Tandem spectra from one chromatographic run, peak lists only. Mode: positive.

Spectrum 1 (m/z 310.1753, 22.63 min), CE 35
[115.9782 = 7; 116.9958 = 7; 126.8371 = 9; 168.0979 = 4; 195.0259 = 36; 196.0551 = 52; 213.0703 = 68; 214.1669 = 100]

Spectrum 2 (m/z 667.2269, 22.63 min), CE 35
[324.6425 = 100; 486.9560 = 38; 623.3212 = 25; 650.2408 = 15]

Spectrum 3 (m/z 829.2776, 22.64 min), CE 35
[486.2769 = 48; 625.3172 = 100; 731.2897 = 57; 805.4575 = 20]

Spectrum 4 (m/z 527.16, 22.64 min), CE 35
[203.0244 = 5; 347.2372 = 29; 348.2741 = 4; 365.1282 = 100; 366.0839 = 11; 395.0768 = 5; 396.9045 = 18; 467.3003 = 23; 468.3531 = 5; 509.2279 = 22; 517.7078 = 5]

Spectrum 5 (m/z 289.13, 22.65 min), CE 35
[227.1613 = 5; 243.0497 = 13; 271.0775 = 100]

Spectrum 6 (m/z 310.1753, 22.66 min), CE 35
[116.0037 = 5; 125.9327 = 18; 194.9596 = 50; 213.0559 = 100]

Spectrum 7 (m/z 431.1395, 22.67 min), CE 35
[136.9229 = 100; 210.2432 = 3; 263.2532 = 3; 269.0113 = 7; 333.0191 = 4; 396.0038 = 6; 399.2956 = 3; 409.9555 = 7; 412.5031 = 6; 413.4839 = 13]

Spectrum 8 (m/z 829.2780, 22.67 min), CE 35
[218.7579 = 5; 265.0225 = 9; 324.8423 = 10; 330.1049 = 12; 595.6342 = 8; 637.2823 = 22; 667.2369 = 11; 696.9633 = 100; 729.1891 = 20; 730.8179 = 15; 812.1810 = 43]

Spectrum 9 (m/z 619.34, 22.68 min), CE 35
[212.9443 = 6; 277.0938 = 6; 310.2136 = 100; 349.2029 = 7; 446.1378 = 6; 461.2985 = 4; 463.9506 = 10; 465.2076 = 13; 538.0588 = 13; 561.5921 = 4; 581.3313 = 5; 599.5645 = 9; 600.4443 = 8; 601.3154 = 11]

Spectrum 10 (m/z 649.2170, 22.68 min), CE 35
[219.1425 = 100; 258.9116 = 17; 288.8235 = 25; 307.3573 = 25; 419.8087 = 32; 485.4898 = 82; 508.5409 = 42; 545.9562 = 52; 551.2034 = 97; 556.3701 = 41; 588.9263 = 94; 607.9854 = 22; 630.4593 = 49; 631.0768 = 36]

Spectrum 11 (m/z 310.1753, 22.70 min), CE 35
[116.0072 = 4; 125.9338 = 14; 194.9670 = 45; 213.0919 = 100]

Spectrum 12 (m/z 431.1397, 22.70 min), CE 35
[137.0122 = 100; 316.1083 = 5; 348.9034 = 6; 385.3610 = 3; 395.2079 = 4; 398.1300 = 9; 412.1127 = 5; 413.0728 = 12; 418.6796 = 3]

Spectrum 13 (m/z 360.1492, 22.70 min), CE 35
[162.8641 = 4; 324.9995 = 100; 341.9341 = 8; 342.8228 = 14]

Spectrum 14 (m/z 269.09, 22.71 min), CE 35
[136.9833 = 100; 181.9976 = 11; 222.9723 = 9; 227.9977 = 5; 251.2190 = 33; 253.2358 = 4]

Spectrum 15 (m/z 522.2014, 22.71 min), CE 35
[324.2042 = 4; 324.9730 = 20; 408.0806 = 3; 441.6620 = 7; 477.6939 = 4; 486.7648 = 100; 494.7940 = 5; 504.1343 = 9; 504.8628 = 24; 510.8803 = 13]

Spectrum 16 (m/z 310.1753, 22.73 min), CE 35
[97.9219 = 3; 115.9732 = 6; 125.9428 = 17; 194.9269 = 51; 213.0687 = 100]

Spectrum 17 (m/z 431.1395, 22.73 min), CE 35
[131.9507 = 7; 136.9692 = 100; 210.0356 = 4; 239.0490 = 5; 309.1319 = 4; 316.2189 = 16; 334.9518 = 4; 355.0459 = 5; 366.0861 = 14; 385.2196 = 14; 390.0195 = 21; 394.8459 = 16; 398.0516 = 7; 413.2392 = 23]

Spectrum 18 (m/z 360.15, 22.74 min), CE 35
[325.0023 = 100; 342.1122 = 9; 342.8618 = 16]

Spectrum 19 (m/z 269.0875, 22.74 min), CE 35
[136.9279 = 100; 182.0422 = 26; 223.1424 = 15; 251.1251 = 23]

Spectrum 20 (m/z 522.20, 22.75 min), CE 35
[310.0660 = 5; 324.9499 = 46; 367.3661 = 6; 391.9318 = 8; 441.1669 = 10; 452.4021 = 5; 473.4045 = 5; 486.4241 = 100; 487.0690 = 53; 504.4257 = 59; 505.1641 = 11; 510.0173 = 9; 512.9464 = 9; 514.8693 = 5]

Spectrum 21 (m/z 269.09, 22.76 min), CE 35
[137.0022 = 100; 182.0604 = 48; 200.8652 = 3; 223.1322 = 20; 228.0509 = 4; 233.1233 = 6; 251.1237 = 57]

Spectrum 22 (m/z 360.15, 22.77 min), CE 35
[288.7134 = 5; 324.9598 = 100; 341.9195 = 11; 342.7562 = 13]

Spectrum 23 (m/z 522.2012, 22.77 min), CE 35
[324.9277 = 37; 467.3410 = 100]

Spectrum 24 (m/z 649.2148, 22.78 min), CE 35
[325.2323 = 84; 386.0640 = 22; 402.3307 = 35; 460.3029 = 35; 494.2703 = 89; 501.8431 = 21; 520.0870 = 22; 558.7844 = 44; 603.2249 = 54; 611.0962 = 32; 618.4353 = 100; 631.1057 = 46; 632.2726 = 46; 639.9530 = 92]

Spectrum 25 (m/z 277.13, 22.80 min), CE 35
[109.9729 = 12; 137.9477 = 4; 155.9952 = 9; 191.9366 = 5; 209.9962 = 4; 215.1552 = 8; 231.1135 = 94; 235.1999 = 6; 259.0522 = 100]

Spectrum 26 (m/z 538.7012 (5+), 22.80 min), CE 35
[358.2531 = 10; 509.4277 = 14; 513.3307 = 9; 576.9230 = 10; 604.8568 = 6; 609.3055 = 13; 636.9194 = 9; 641.6485 = 6; 659.4105 = 25; 1804.5724 = 6; 1913.8876 = 8; 1917.0149 = 23; 1964.0878 = 100; 1977.5607 = 13]

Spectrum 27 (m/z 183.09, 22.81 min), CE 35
[128.9630 = 9; 141.9148 = 39; 146.8851 = 48; 164.9445 = 100; 166.0810 = 4]

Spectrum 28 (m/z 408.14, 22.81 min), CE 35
[243.1190 = 6; 261.1345 = 100; 279.0455 = 13; 333.1022 = 11; 390.2356 = 9]

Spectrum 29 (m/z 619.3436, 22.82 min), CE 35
[310.2277 = 100; 350.1324 = 5; 439.2178 = 3; 447.2119 = 5; 464.3119 = 12; 465.4189 = 10; 482.9269 = 8; 504.5161 = 5; 581.4417 = 4; 583.9529 = 5; 588.8570 = 7; 610.5886 = 19]

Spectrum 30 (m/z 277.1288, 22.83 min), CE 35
[109.9356 = 11; 155.9323 = 12; 191.9216 = 6; 210.1751 = 3; 215.1769 = 9; 231.1019 = 82; 235.1630 = 4; 259.0890 = 100]

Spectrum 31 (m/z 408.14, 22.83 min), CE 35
[261.1515 = 100; 279.0749 = 11; 308.2299 = 4; 333.0417 = 6; 390.1929 = 7]

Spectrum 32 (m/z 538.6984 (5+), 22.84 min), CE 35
[358.2441 = 26; 509.7097 = 51; 513.3667 = 26; 577.1168 = 26; 609.0894 = 33; 637.3320 = 32; 641.2917 = 28; 659.4297 = 100; 1913.2040 = 38; 1916.8083 = 33; 1946.2399 = 46; 1965.7576 = 32; 1973.3287 = 69; 1991.0665 = 58]

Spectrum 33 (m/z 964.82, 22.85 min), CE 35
[525.1013 = 47; 657.8782 = 55; 791.9102 = 100; 808.2078 = 71]

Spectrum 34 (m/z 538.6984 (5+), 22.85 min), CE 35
[358.3932 = 35; 509.5788 = 16; 510.2116 = 20; 513.3138 = 15; 604.8185 = 26; 609.4225 = 71; 636.8339 = 20; 641.3370 = 18; 653.5002 = 21; 659.4064 = 77; 660.2672 = 16; 1898.9498 = 31; 1972.3104 = 26; 1975.9705 = 100]

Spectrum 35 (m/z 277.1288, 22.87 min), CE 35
[109.8883 = 11; 156.0591 = 9; 192.0345 = 7; 210.0495 = 3; 215.0907 = 9; 231.1284 = 86; 235.2201 = 5; 259.0535 = 100]

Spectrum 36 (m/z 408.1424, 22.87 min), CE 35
[243.1168 = 4; 261.0879 = 100; 279.0173 = 10; 333.1671 = 10; 390.1667 = 6]

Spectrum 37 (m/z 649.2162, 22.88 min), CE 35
[303.1609 = 30; 307.0865 = 26; 324.8618 = 65; 335.3315 = 19; 358.0205 = 8; 512.8109 = 30; 519.0364 = 10; 550.8661 = 100; 584.0692 = 19; 591.0447 = 8; 604.6820 = 18; 613.1633 = 40; 631.5048 = 51]

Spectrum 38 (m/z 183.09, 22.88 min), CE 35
[128.9529 = 10; 141.9503 = 58; 146.8085 = 45; 164.9121 = 100]

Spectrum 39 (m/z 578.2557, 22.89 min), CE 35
[310.3159 = 100; 481.3018 = 13; 504.7780 = 14; 520.3699 = 80; 532.0005 = 5; 541.6064 = 18; 560.1852 = 44; 560.8328 = 26; 564.3732 = 5; 569.9551 = 70]

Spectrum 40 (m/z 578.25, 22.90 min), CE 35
[240.2882 = 33; 310.1005 = 100; 405.2697 = 65; 414.9422 = 44; 416.4146 = 61; 429.9968 = 25; 470.4457 = 29; 474.0994 = 18; 521.6333 = 83; 532.2689 = 48; 542.1279 = 62; 560.0428 = 20; 560.8038 = 20; 569.5513 = 44]

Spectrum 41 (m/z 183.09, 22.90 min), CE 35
[128.9476 = 9; 141.9152 = 47; 146.9088 = 50; 164.9245 = 100]

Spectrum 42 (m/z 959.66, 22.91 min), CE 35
[300.7984 = 100; 454.8329 = 41; 488.3552 = 11; 529.3250 = 34; 617.1824 = 39; 797.0894 = 85; 852.9679 = 54; 860.9614 = 12; 875.9492 = 21; 915.6333 = 85; 941.1336 = 40]

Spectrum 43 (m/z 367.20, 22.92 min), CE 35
[155.0737 = 5; 213.1759 = 100; 224.1244 = 5; 252.0110 = 69; 326.0409 = 4; 349.1009 = 8; 350.1244 = 29]

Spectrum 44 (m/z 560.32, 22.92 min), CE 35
[292.1880 = 20; 348.0490 = 69; 541.9177 = 27; 549.7585 = 100]

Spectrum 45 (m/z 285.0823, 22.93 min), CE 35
[136.0676 = 4; 153.1077 = 100; 160.9862 = 10; 266.2397 = 7]

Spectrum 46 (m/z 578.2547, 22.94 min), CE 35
[266.2595 = 8; 295.2958 = 13; 306.9535 = 11; 310.2113 = 100; 430.9942 = 11; 479.9625 = 10; 500.1816 = 9; 533.5417 = 10; 542.5113 = 51; 551.4936 = 12; 560.2710 = 15; 561.0394 = 15; 566.5430 = 16; 569.9512 = 18]

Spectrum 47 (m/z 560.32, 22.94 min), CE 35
[218.1721 = 12; 291.1567 = 65; 348.1550 = 11; 388.9436 = 18; 413.2546 = 10; 432.2092 = 13; 440.0610 = 21; 445.3058 = 76; 461.9381 = 26; 500.8820 = 36; 517.5336 = 15; 523.7599 = 100; 524.4011 = 9; 542.2385 = 47]

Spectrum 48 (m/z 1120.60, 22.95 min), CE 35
[748.3394 = 100]

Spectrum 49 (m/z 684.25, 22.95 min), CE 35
[325.2293 = 25; 428.6998 = 27; 487.0139 = 93; 538.0479 = 30; 565.0991 = 56; 569.5147 = 17; 577.3182 = 46; 586.2276 = 95; 619.8981 = 91; 630.8036 = 100; 665.8145 = 47; 674.1992 = 34]

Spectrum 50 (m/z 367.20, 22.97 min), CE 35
[155.0575 = 6; 213.1703 = 100; 223.8863 = 3; 251.9922 = 68; 297.8323 = 6; 331.0984 = 5; 349.3415 = 10; 350.1365 = 17; 358.8962 = 4]

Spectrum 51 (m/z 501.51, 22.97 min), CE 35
[186.9969 = 22; 365.0295 = 41; 367.3281 = 15; 389.3599 = 12; 411.1380 = 15; 423.8131 = 25; 457.0479 = 19; 468.7088 = 59; 475.7758 = 79; 483.3075 = 48; 484.1610 = 16; 486.8023 = 36; 491.0387 = 30; 492.5609 = 100]

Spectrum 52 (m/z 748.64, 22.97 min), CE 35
[503.0039 = 100; 527.5239 = 23; 538.7101 = 29; 587.4401 = 28; 655.1219 = 64]

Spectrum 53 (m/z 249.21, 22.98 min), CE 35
[114.9420 = 21; 116.9704 = 8; 159.0356 = 6; 172.9940 = 100; 174.8797 = 14; 193.1651 = 5; 203.1262 = 6; 204.9583 = 3; 207.7704 = 6; 230.2488 = 5; 231.1936 = 18]

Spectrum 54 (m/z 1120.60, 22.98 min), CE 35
[829.4641 = 100]

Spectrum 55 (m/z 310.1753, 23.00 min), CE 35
[115.9536 = 6; 117.0609 = 4; 125.8553 = 17; 127.0069 = 10; 194.9643 = 48; 196.0061 = 52; 213.1207 = 84; 214.1961 = 100]

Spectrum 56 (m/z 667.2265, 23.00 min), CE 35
[325.1805 = 11; 355.0828 = 13; 425.3895 = 19; 465.2203 = 15; 473.3473 = 14; 486.2673 = 38; 508.6625 = 18; 560.3853 = 16; 569.5852 = 13; 625.0245 = 15; 630.4459 = 36; 637.9581 = 52; 649.6904 = 34; 656.8641 = 100]

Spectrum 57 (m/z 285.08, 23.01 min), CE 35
[152.8975 = 100; 222.9529 = 7; 225.0791 = 6; 238.8813 = 3; 243.1093 = 3; 244.0148 = 3; 254.9735 = 3; 266.1960 = 10; 267.2010 = 15; 276.2125 = 3]

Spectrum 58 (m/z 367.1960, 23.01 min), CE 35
[154.9369 = 9; 213.0847 = 100; 252.2085 = 61; 277.0225 = 3; 305.0089 = 4; 306.9367 = 3; 349.0873 = 14; 350.0586 = 26]

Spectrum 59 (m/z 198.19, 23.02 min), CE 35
[82.8898 = 71; 92.9246 = 78; 97.0132 = 91; 100.0263 = 39; 107.0010 = 43; 110.9398 = 70; 114.0456 = 39; 120.9914 = 24; 124.8823 = 34; 128.0735 = 35; 152.0151 = 32; 163.0033 = 37; 180.2047 = 100; 181.2312 = 35]

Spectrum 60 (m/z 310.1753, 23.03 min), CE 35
[116.0117 = 10; 117.0389 = 4; 126.8910 = 11; 167.0720 = 6; 194.9711 = 56; 196.0372 = 54; 213.0795 = 100; 214.1973 = 100]

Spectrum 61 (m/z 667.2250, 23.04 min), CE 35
[340.9987 = 9; 456.9787 = 16; 484.3973 = 8; 487.1730 = 34; 497.4547 = 36; 514.6525 = 8; 561.5154 = 13; 569.1284 = 33; 579.7017 = 19; 607.0963 = 49; 633.7015 = 100; 644.6549 = 30; 650.1872 = 16; 656.3738 = 13]

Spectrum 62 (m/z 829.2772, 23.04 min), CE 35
[487.0397 = 31; 565.3466 = 18; 584.6856 = 13; 590.3657 = 26; 611.3605 = 12; 655.3474 = 49; 729.3780 = 18; 768.8707 = 20; 810.4777 = 100]

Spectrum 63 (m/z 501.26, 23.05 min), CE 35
[215.0417 = 26; 365.1695 = 86; 371.9936 = 45; 389.4201 = 36; 452.3639 = 22; 456.0447 = 24; 461.2601 = 31; 471.9712 = 69; 476.0163 = 18; 481.2968 = 21; 481.9715 = 20; 490.6720 = 48; 492.4398 = 100; 493.0429 = 46]

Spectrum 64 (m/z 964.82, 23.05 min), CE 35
[431.7559 = 38; 507.2945 = 26; 785.1924 = 100; 839.2880 = 69; 844.2614 = 68; 859.6389 = 98; 939.8852 = 83]

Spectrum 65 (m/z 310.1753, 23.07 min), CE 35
[115.9927 = 5; 125.9036 = 13; 194.9438 = 51; 213.1600 = 100]

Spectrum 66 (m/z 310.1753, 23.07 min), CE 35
[98.0800 = 4; 115.9562 = 10; 116.9921 = 5; 125.9215 = 21; 126.9442 = 10; 194.9942 = 51; 195.9945 = 61; 213.0932 = 84; 214.0952 = 100]

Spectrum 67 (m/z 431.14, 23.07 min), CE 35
[137.0246 = 100; 321.0419 = 6; 326.2385 = 6; 330.3118 = 4; 334.3414 = 5; 339.2004 = 5; 364.2960 = 5; 395.0396 = 9; 398.2633 = 16; 399.1802 = 7; 412.2559 = 8; 413.2649 = 33; 422.1599 = 17; 424.3192 = 7]

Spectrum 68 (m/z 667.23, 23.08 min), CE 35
[487.0621 = 15; 569.3825 = 33; 604.4869 = 100]

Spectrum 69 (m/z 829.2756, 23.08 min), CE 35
[325.1837 = 13; 682.6999 = 11; 739.0012 = 100]

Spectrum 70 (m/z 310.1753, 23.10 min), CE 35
[116.0174 = 5; 125.9125 = 16; 195.0148 = 52; 213.0566 = 100]

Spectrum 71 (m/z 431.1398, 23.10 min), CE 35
[129.0523 = 5; 136.9412 = 100; 268.9941 = 8; 316.1166 = 10; 324.9537 = 5; 381.0622 = 6; 395.2278 = 6; 397.2113 = 9; 399.2330 = 6; 407.6591 = 3; 412.7972 = 49; 413.4246 = 4; 415.4767 = 10; 425.0957 = 11]

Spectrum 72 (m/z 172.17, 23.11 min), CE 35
[88.9724 = 4; 125.9720 = 21; 130.9882 = 100; 141.9053 = 6; 153.9833 = 44; 155.1199 = 21]

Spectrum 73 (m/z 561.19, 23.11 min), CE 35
[218.9730 = 22; 292.1819 = 35; 311.2301 = 21; 349.2100 = 27; 387.0815 = 25; 407.4344 = 31; 427.3649 = 55; 456.1899 = 23; 456.9436 = 20; 460.9913 = 48; 471.0859 = 19; 505.3035 = 33; 528.0103 = 100; 542.9579 = 54]

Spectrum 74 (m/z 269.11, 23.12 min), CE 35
[136.9083 = 100; 181.9724 = 82; 223.1658 = 47; 228.0454 = 3; 251.1381 = 59; 262.9479 = 4]

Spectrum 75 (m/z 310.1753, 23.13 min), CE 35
[116.0376 = 4; 125.9235 = 20; 194.9843 = 55; 213.1754 = 100]

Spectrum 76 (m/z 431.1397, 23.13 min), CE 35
[136.9591 = 100; 325.3606 = 5; 334.9866 = 5; 353.3510 = 6; 361.9979 = 5; 373.1277 = 5; 382.8564 = 6; 385.2434 = 5; 387.0852 = 5; 390.9064 = 10; 398.3481 = 9; 405.1368 = 5; 408.3371 = 12; 413.2667 = 56]

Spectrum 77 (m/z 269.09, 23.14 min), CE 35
[136.9971 = 100; 182.0823 = 90; 223.1273 = 63; 251.1264 = 80]

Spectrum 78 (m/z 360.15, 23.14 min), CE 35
[162.9593 = 3; 288.8885 = 3; 324.8552 = 100; 341.9318 = 15; 342.9641 = 15]

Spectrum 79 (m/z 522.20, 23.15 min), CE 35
[291.1198 = 13; 313.2841 = 10; 324.9217 = 60; 349.9694 = 6; 390.3688 = 12; 424.0789 = 16; 431.4164 = 7; 449.2207 = 16; 456.9882 = 14; 468.4199 = 13; 486.7216 = 88; 504.7241 = 100; 510.3566 = 11; 513.5580 = 26]

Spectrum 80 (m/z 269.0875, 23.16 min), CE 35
[136.9122 = 100; 182.0713 = 63; 223.1626 = 44; 251.1307 = 58]

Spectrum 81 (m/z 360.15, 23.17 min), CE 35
[126.9626 = 6; 162.8377 = 4; 306.0349 = 5; 324.1562 = 11; 325.0269 = 100; 335.1636 = 4; 351.2664 = 9]

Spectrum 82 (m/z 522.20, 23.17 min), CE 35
[325.0847 = 38; 352.0131 = 29; 353.2786 = 18; 391.1395 = 39; 393.2418 = 31; 468.0330 = 38; 486.1094 = 13; 486.8857 = 82; 495.3729 = 100; 504.6679 = 53; 505.8788 = 56]

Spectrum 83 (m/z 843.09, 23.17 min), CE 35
[337.1223 = 30; 569.8854 = 100; 614.9188 = 39; 745.1199 = 81; 789.4814 = 23; 824.8642 = 26]

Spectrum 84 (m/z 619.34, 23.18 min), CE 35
[181.9154 = 11; 245.2247 = 7; 309.6627 = 7; 310.2947 = 100; 350.9612 = 12; 464.3782 = 15; 465.2481 = 17; 515.0408 = 6; 519.3984 = 6; 557.7689 = 4; 565.6918 = 4; 583.6103 = 7]

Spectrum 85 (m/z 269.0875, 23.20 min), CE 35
[136.9165 = 100; 182.0369 = 62; 223.1332 = 50; 251.1625 = 62; 252.0145 = 3]

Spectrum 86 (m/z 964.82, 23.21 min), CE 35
[322.0695 = 41; 583.3142 = 51; 622.2083 = 100; 819.7166 = 37]

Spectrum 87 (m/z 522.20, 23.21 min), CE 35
[287.1908 = 24; 486.6585 = 63; 504.5745 = 100]

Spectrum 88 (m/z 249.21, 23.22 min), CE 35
[100.9483 = 4; 113.0817 = 4; 114.9048 = 52; 116.8886 = 6; 137.1721 = 4; 157.0176 = 3; 158.8471 = 11; 173.0069 = 100; 175.0137 = 8; 202.9369 = 7; 231.0308 = 21; 232.0407 = 3]

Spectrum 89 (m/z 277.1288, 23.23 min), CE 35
[109.9611 = 15; 156.1083 = 9; 192.1282 = 6; 210.0624 = 4; 215.2270 = 10; 231.1111 = 89; 235.1642 = 5; 259.0512 = 100]

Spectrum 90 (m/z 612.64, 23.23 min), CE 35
[390.0504 = 44; 465.0280 = 44; 484.4026 = 39; 499.5779 = 24; 510.4262 = 75; 514.2684 = 100; 521.9945 = 78; 569.4914 = 63; 575.3257 = 60; 576.0914 = 56; 580.1411 = 28; 582.5708 = 24; 594.3016 = 64; 603.9321 = 65]

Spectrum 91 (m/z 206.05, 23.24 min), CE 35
[145.9319 = 100]

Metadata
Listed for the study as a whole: food metagenome, blank sample
Instrument: LTQ-FT (Thermo Fisher Scientific)
This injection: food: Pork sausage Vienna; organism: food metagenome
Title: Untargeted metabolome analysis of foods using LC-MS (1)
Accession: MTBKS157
